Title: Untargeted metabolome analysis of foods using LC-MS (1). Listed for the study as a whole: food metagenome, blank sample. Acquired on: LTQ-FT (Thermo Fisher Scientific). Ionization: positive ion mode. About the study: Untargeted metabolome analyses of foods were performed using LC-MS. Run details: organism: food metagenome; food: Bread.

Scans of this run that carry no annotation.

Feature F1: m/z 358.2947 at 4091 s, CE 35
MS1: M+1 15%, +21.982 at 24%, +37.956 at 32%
mass/charge Relative
228.182     6
230.198     2
267.859     2
309.097     5
322.323     100
340.315     95

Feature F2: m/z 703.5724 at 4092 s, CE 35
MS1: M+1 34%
mass/charge Relative
300.155     45
520.303     4
624.358     9
660.435     11
661.478     11
668.474     13
685.584     100
686.542     24

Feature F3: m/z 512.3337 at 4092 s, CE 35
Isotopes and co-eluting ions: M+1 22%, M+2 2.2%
mass/charge Relative
184.099     22
185.110     3
494.461     100
495.507     42

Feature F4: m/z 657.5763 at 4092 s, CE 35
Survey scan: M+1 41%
mass/charge Relative
300.271     37
301.343     5
318.753     3
340.372     6
358.274     100
395.397     3
483.370     3
491.681     4
598.240     3
599.358     7
611.663     3
613.567     4
639.180     13
640.463     6

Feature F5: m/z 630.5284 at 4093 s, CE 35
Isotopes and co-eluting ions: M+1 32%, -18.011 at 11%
mass/charge Relative
281.831     6
295.341     4
300.323     100
301.173     6
372.045     3
559.099     6
567.422     4
570.557     4
577.642     3
581.059     9
582.108     5
595.446     6
612.543     3

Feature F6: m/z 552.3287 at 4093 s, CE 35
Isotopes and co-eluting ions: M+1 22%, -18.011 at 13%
mass/charge Relative
183.974     10
185.091     3
390.347     3
434.250     11
435.383     17
512.191     4
516.527     8
517.412     18
518.440     15
519.435     29
534.419     48
535.372     100
536.213     3
544.343     4

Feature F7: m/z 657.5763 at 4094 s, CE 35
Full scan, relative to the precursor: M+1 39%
mass/charge Relative
238.293     3
243.291     2
300.330     27
322.240     29
340.362     13
358.283     100
371.066     3
501.051     3
579.422     11
584.474     3
619.128     5
621.193     3
637.004     3
639.306     16

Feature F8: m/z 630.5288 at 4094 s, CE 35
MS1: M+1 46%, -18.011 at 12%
mass/charge Relative
282.257     7
300.326     100
301.772     7
536.552     3
587.646     2
594.589     4
612.382     6
620.948     2

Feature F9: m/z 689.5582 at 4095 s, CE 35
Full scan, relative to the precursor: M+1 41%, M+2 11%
mass/charge Relative
282.317     4
300.363     100
301.215     3
318.758     2
645.431     2
672.296     37

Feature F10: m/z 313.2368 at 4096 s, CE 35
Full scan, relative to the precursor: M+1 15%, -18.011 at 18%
mass/charge Relative
277.230     10
295.279     100

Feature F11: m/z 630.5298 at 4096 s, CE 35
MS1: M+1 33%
mass/charge Relative
300.356     100
426.274     2
487.726     3
510.218     2
580.099     3
584.780     3
595.433     4
621.992     5

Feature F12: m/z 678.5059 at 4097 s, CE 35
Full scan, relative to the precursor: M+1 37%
mass/charge Relative
265.156     15
300.282     16
301.314     16
351.378     28
367.438     23
492.346     18
496.138     34
517.338     75
554.419     66
610.961     48
660.984     100
662.679     19
669.567     18
670.899     43

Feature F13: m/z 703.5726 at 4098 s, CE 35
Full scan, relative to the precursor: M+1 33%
mass/charge Relative
282.192     3
300.239     8
301.250     2
364.230     6
469.855     2
626.270     6
685.548     100

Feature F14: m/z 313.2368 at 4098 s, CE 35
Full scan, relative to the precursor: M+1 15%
mass/charge Relative
277.310     8
295.239     100

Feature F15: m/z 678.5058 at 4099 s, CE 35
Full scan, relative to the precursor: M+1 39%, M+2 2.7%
mass/charge Relative
366.822     66
383.164     52
422.497     100
489.277     31
495.540     80

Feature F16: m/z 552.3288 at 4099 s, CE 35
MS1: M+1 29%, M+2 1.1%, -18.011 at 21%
mass/charge Relative
183.978     6
185.121     3
420.152     2
434.476     6
435.318     12
499.338     2
516.409     10
517.449     26
518.363     15
519.373     41
534.315     25
535.364     100
538.536     4

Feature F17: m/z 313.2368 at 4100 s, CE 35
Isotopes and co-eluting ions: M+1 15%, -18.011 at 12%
mass/charge Relative
277.223     9
295.200     100

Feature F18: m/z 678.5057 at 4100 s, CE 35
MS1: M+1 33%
mass/charge Relative
300.150     18
317.286     25
355.154     30
450.525     20
461.912     58
469.442     40
496.662     19
514.865     32
607.955     95
621.224     70
642.139     17
643.586     100
661.601     45
668.392     44

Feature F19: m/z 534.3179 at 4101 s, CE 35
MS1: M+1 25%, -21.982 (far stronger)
mass/charge Relative
184.077     25
423.329     2
434.301     10
475.334     56
485.325     5
498.561     4
516.475     100
517.543     3

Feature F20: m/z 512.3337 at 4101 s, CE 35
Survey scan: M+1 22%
mass/charge Relative
184.151     16
185.163     4
186.208     4
396.415     2
495.328     41
496.424     100

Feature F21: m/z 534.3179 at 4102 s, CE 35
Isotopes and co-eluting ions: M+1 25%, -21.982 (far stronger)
mass/charge Relative
183.991     20
417.495     2
434.505     14
475.405     38
516.378     100

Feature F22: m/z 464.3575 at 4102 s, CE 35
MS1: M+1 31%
mass/charge Relative
326.361     2
428.471     26
446.446     100

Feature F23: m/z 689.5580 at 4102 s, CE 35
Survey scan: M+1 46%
mass/charge Relative
282.298     9
297.102     3
300.246     100
325.943     2
400.875     2
457.329     3
549.333     3
565.798     3
588.734     6
613.558     4
646.344     3
660.574     8
671.562     6
672.633     28

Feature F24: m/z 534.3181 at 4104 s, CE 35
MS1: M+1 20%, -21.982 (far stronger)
mass/charge Relative
184.055     25
351.145     3
434.302     5
475.311     28
484.289     2
516.336     100

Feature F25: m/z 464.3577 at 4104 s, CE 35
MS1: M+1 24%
mass/charge Relative
326.334     4
428.352     22
446.362     100

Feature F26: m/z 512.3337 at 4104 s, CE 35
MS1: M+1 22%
mass/charge Relative
183.941     10
185.027     5
186.046     4
494.467     4
495.810     16
496.441     100

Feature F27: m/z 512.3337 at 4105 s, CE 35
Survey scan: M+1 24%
mass/charge Relative
184.000     15
494.404     100

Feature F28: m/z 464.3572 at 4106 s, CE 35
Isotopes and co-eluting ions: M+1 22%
mass/charge Relative
326.299     2
428.400     21
446.346     100

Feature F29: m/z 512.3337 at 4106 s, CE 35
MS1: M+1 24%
mass/charge Relative
184.029     16
186.025     3
337.300     2
400.417     11
424.663     3
495.364     45
496.442     100
497.134     3

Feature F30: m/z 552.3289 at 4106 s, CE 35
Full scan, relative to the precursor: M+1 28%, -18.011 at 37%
mass/charge Relative
183.791     11
267.973     5
370.870     7
433.960     8
435.355     25
459.284     11
465.364     7
494.378     5
517.535     33
518.282     12
519.393     65
524.406     10
534.979     27
535.584     100

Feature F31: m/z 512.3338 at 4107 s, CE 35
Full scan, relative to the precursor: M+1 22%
mass/charge Relative
183.983     19
494.413     100

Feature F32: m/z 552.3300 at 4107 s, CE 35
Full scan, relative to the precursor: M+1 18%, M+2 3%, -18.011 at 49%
mass/charge Relative
184.079     7
434.424     30
452.414     3
463.531     2
498.424     2
516.006     7
516.615     19
518.442     39
534.381     100
535.498     2

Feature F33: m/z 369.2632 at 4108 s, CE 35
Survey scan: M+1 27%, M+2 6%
mass/charge Relative
163.188     3
173.119     4
209.255     2
241.208     9
259.257     15
277.153     26
295.282     3
333.289     5
351.337     100

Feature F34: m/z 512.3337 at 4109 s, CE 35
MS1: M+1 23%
mass/charge Relative
184.071     15
494.483     100

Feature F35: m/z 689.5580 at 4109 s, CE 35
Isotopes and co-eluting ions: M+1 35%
mass/charge Relative
198.124     5
224.934     4
300.266     11
301.354     10
442.349     4
496.535     5
598.949     6
612.047     22
617.456     4
618.576     5
633.890     7
655.409     6
658.422     5
671.478     100

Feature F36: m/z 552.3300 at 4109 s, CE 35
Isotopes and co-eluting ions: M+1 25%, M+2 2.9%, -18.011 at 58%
mass/charge Relative
184.034     8
434.388     26
452.403     3
516.424     24
518.469     46
533.727     6
534.352     100
535.128     3
542.402     4

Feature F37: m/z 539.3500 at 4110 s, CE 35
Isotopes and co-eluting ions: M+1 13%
mass/charge Relative
184.076     18
185.148     4
520.398     94
521.404     100

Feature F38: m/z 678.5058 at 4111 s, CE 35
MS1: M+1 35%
mass/charge Relative
300.243     100
440.435     14
441.403     14
450.348     75
478.333     37
487.077     22
507.582     14
512.466     24
517.596     17
617.642     52
634.420     24
638.373     26
659.745     71
660.628     55

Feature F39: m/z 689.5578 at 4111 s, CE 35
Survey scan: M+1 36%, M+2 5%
mass/charge Relative
283.226     15
300.290     26
301.229     9
460.022     13
466.536     16
527.198     8
589.985     11
591.548     38
601.542     12
636.453     10
645.193     11
658.352     14
670.502     8
671.455     100

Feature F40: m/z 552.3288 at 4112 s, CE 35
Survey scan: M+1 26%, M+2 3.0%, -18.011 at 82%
mass/charge Relative
184.000     10
351.388     4
391.419     3
433.799     3
434.429     33
438.166     4
452.448     4
496.920     6
498.555     4
516.468     33
518.433     56
533.946     37
534.547     100
543.594     8

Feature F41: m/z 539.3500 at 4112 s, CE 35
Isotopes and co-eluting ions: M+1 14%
mass/charge Relative
184.047     25
185.003     3
258.102     2
512.370     2
520.454     100
521.381     87

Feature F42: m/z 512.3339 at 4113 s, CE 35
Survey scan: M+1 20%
mass/charge Relative
184.083     28
185.120     2
494.412     100
495.422     72

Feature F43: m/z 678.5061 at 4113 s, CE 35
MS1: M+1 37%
mass/charge Relative
278.019     9
327.115     19
417.224     16
450.441     21
467.988     15
496.504     9
520.894     11
522.047     6
571.551     21
596.547     62
623.188     7
623.816     21
649.583     100
661.517     16

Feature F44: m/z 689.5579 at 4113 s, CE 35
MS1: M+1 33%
mass/charge Relative
267.319     3
442.324     10
559.040     8
573.789     7
590.559     3
612.511     22
630.460     4
671.443     100
672.593     6

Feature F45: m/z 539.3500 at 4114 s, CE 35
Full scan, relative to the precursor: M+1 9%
mass/charge Relative
184.118     23
185.010     4
520.478     100
521.519     86

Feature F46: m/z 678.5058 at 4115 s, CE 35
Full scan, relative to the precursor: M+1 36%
mass/charge Relative
282.221     37
300.297     56
318.356     34
422.423     55
450.545     100
463.367     29
468.441     70
514.287     32
587.947     33
595.844     48
605.515     39
642.388     36
659.590     56
660.237     55

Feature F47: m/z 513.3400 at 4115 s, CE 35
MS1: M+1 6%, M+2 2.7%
mass/charge Relative
183.975     28
185.073     3
494.417     100
495.379     92

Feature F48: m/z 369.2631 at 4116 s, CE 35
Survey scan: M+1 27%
mass/charge Relative
122.838     2
145.039     3
241.149     9
259.225     16
277.241     21
293.268     3
333.213     4
351.323     100

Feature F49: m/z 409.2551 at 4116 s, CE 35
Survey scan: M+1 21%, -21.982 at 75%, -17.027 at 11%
mass/charge Relative
210.929     5
248.311     7
289.337     6
295.200     8
301.008     7
306.958     7
321.151     100
321.768     6
335.209     12
373.447     7
377.279     5
390.461     52
391.344     78
400.235     5

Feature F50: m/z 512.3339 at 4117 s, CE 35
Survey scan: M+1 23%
mass/charge Relative
184.044     21
494.414     100
495.402     38

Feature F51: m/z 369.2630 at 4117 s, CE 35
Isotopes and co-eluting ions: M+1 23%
mass/charge Relative
130.922     2
147.138     3
148.950     3
159.113     4
162.972     2
187.015     4
241.154     7
259.245     13
277.251     25
351.340     100

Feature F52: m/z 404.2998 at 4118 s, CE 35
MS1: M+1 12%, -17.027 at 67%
mass/charge Relative
127.022     2
288.864     10
337.271     23
344.321     8
355.156     100
368.324     7
369.129     8
376.267     10
384.109     9
387.016     20
387.661     2

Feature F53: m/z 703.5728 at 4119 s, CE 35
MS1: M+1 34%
mass/charge Relative
308.334     9
365.282     7
472.775     4
501.747     7
563.514     2
627.394     13
667.692     4
685.501     100
686.551     63

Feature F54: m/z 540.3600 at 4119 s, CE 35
mass/charge Relative
184.022     10
185.010     7
520.332     4
521.436     61
522.403     100
523.065     4

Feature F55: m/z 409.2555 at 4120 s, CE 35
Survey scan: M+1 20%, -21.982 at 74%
mass/charge Relative
218.857     8
255.279     5
256.966     12
264.918     9
270.260     21
279.267     7
280.211     6
294.142     8
303.134     11
321.143     89
335.345     49
347.223     7
372.667     15
391.413     100

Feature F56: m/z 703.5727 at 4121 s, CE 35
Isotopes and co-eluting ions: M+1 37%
mass/charge Relative
340.265     3
365.398     4
403.421     2
520.538     3
626.455     8
627.425     5
661.458     3
666.073     3
685.512     100
686.499     27

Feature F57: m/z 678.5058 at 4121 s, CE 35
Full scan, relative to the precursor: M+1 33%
mass/charge Relative
313.079     17
343.140     14
423.258     20
445.655     78
468.574     27
496.740     17
498.452     57
517.318     28
548.593     32
607.497     17
655.238     100
661.978     26

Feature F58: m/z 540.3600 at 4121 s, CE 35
mass/charge Relative
183.966     14
185.047     6
504.222     4
521.449     100
522.556     59

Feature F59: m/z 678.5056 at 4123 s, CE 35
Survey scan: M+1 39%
mass/charge Relative
218.960     21
306.237     40
333.402     19
394.432     30
456.699     36
538.074     19
558.530     100
582.209     35
605.931     62
617.262     28
632.486     22
635.608     59
652.524     33
662.483     22

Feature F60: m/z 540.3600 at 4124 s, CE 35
mass/charge Relative
184.014     18
185.104     5
520.749     11
521.487     87
522.466     100
523.194     3
531.385     3

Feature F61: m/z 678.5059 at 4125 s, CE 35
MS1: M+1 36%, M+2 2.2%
mass/charge Relative
422.298     27
438.847     32
450.512     59
464.938     44
468.274     76
490.183     11
493.408     43
563.638     13
607.948     18
618.966     11
619.608     17
636.144     39
660.947     100
662.245     14

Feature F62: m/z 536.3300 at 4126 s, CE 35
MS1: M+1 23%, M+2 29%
mass/charge Relative
184.018     4
468.999     3
504.432     6
518.438     100
527.921     2

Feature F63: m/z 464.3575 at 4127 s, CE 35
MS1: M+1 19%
mass/charge Relative
326.330     3
428.445     23
446.381     100

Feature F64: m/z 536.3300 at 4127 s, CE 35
mass/charge Relative
184.084     3
369.426     3
500.383     3
507.183     2
518.431     100

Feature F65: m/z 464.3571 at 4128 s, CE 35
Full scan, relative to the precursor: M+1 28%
mass/charge Relative
326.384     2
428.369     24
446.363     100

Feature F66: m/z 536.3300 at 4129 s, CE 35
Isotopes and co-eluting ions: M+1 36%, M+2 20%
mass/charge Relative
184.009     3
518.402     100

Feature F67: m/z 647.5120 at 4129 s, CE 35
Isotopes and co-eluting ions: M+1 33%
mass/charge Relative
184.067     100
349.037     33
387.337     11
471.047     14
477.460     6
497.487     10
517.291     10
519.279     10
520.369     17
566.029     12
574.404     10
606.873     13
618.562     8
629.541     55

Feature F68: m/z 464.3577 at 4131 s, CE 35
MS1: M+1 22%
mass/charge Relative
326.374     3
428.366     23
446.368     100

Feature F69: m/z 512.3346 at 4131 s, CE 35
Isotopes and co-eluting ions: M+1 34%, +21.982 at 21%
mass/charge Relative
184.011     18
355.291     3
494.482     100

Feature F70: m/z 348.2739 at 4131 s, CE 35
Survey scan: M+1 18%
mass/charge Relative
163.215     8
163.983     5
199.175     18
211.017     20
237.032     16
241.016     7
249.141     8
294.343     23
299.255     9
311.112     7
318.273     8
330.286     100
331.080     39
339.355     14

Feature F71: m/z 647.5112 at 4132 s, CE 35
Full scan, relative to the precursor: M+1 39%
mass/charge Relative
183.989     100
239.198     6
316.219     4
340.047     8
369.232     5
424.993     16
459.037     6
467.153     4
570.414     12
576.165     18
584.249     7
592.537     8
629.472     76
638.097     13

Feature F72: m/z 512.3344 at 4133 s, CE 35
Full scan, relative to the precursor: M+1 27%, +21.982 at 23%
mass/charge Relative
184.076     20
492.904     2
494.490     100

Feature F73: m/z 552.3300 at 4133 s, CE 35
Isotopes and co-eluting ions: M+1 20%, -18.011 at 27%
mass/charge Relative
184.051     12
336.125     3
390.241     2
391.310     2
394.233     9
412.367     3
428.706     4
429.464     2
498.295     3
516.390     29
518.451     62
534.342     100
535.377     9
543.720     4

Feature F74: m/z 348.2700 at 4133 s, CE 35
mass/charge Relative
108.956     8
127.083     15
174.202     9
180.888     9
209.233     22
235.213     19
248.037     9
270.979     10
285.070     33
299.369     41
316.749     12
330.123     100
330.964     20
333.170     10

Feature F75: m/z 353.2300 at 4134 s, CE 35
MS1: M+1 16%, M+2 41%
mass/charge Relative
213.261     2
243.170     8
261.227     6
263.009     4
317.373     2
324.276     2
335.317     100
336.365     5
343.864     24

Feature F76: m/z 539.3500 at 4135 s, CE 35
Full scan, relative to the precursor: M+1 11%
mass/charge Relative
183.995     15
520.434     100
521.422     34

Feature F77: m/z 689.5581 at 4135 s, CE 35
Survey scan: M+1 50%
mass/charge Relative
445.352     16
509.872     15
634.863     19
658.321     6
671.463     100
672.119     5
672.983     22

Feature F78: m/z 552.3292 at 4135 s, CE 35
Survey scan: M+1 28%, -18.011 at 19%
mass/charge Relative
184.140     17
394.288     22
406.194     2
412.296     7
417.411     4
498.461     9
516.343     39
518.475     93
534.436     100
542.346     6
543.055     7

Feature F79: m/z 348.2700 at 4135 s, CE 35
mass/charge Relative
131.033     11
212.882     14
231.756     17
234.954     13
238.908     20
247.743     9
276.238     25
285.117     11
299.185     29
304.172     10
313.054     37
330.394     100
331.162     25
339.231     20

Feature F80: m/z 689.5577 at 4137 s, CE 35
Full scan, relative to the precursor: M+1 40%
mass/charge Relative
301.322     11
390.043     6
431.531     6
478.529     5
489.278     3
512.384     2
527.660     6
612.167     10
617.352     2
629.517     5
653.733     3
671.565     100
672.261     3
674.496     5

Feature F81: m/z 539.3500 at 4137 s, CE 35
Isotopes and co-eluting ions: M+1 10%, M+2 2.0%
mass/charge Relative
183.984     16
520.461     100
521.442     49

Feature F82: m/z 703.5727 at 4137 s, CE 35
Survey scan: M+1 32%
mass/charge Relative
300.208     36
301.715     18
330.260     14
468.451     20
521.723     10
537.414     7
549.765     8
586.441     11
591.766     21
603.482     7
627.381     9
669.298     25
686.529     100
687.534     85

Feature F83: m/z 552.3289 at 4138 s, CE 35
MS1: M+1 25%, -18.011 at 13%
mass/charge Relative
183.989     13
271.339     2
391.307     3
394.237     32
412.346     4
424.313     3
482.789     4
498.609     5
516.476     52
518.414     81
534.388     100
535.472     4

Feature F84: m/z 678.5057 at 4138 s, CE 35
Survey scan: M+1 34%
mass/charge Relative
282.264     10
300.340     100
306.037     10
318.060     8
450.478     10
467.916     5
493.219     22
590.202     6
609.364     10
650.430     35
659.412     26
660.282     13

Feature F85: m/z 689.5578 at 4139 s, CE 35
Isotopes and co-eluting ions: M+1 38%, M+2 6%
mass/charge Relative
283.169     6
301.322     16
433.346     6
485.047     6
503.557     6
597.615     5
599.252     5
601.737     16
612.331     7
625.456     11
653.416     13
671.582     100
672.447     9
681.475     8

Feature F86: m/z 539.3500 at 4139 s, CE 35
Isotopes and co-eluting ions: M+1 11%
mass/charge Relative
184.087     16
520.423     100
521.407     35

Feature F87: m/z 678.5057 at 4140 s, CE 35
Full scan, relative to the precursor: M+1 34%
mass/charge Relative
270.158     48
294.103     21
300.317     76
360.105     10
378.862     25
449.997     22
468.301     100
524.570     32
546.390     18
621.377     25
640.093     13
642.361     10
659.656     15
660.578     29

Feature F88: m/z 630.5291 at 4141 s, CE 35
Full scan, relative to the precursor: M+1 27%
mass/charge Relative
282.303     11
300.337     100
301.208     3
459.458     4
525.955     3
543.288     3
545.349     5
571.261     2
576.896     5
584.025     6
593.206     5
612.109     4
613.423     12
625.491     3

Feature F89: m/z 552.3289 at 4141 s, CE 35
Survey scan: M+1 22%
mass/charge Relative
184.082     5
391.435     3
394.296     11
395.251     6
413.308     5
493.972     3
496.465     3
516.413     16
517.319     37
518.429     35
519.483     60
534.332     49
535.369     100
543.661     6

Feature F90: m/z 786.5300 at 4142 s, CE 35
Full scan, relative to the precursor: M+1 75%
mass/charge Relative
601.597     100
658.191     7
694.224     3
767.631     4

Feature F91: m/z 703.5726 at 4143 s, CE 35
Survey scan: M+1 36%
mass/charge Relative
300.354     2
394.671     3
626.375     8
681.898     2
685.460     100
686.543     18
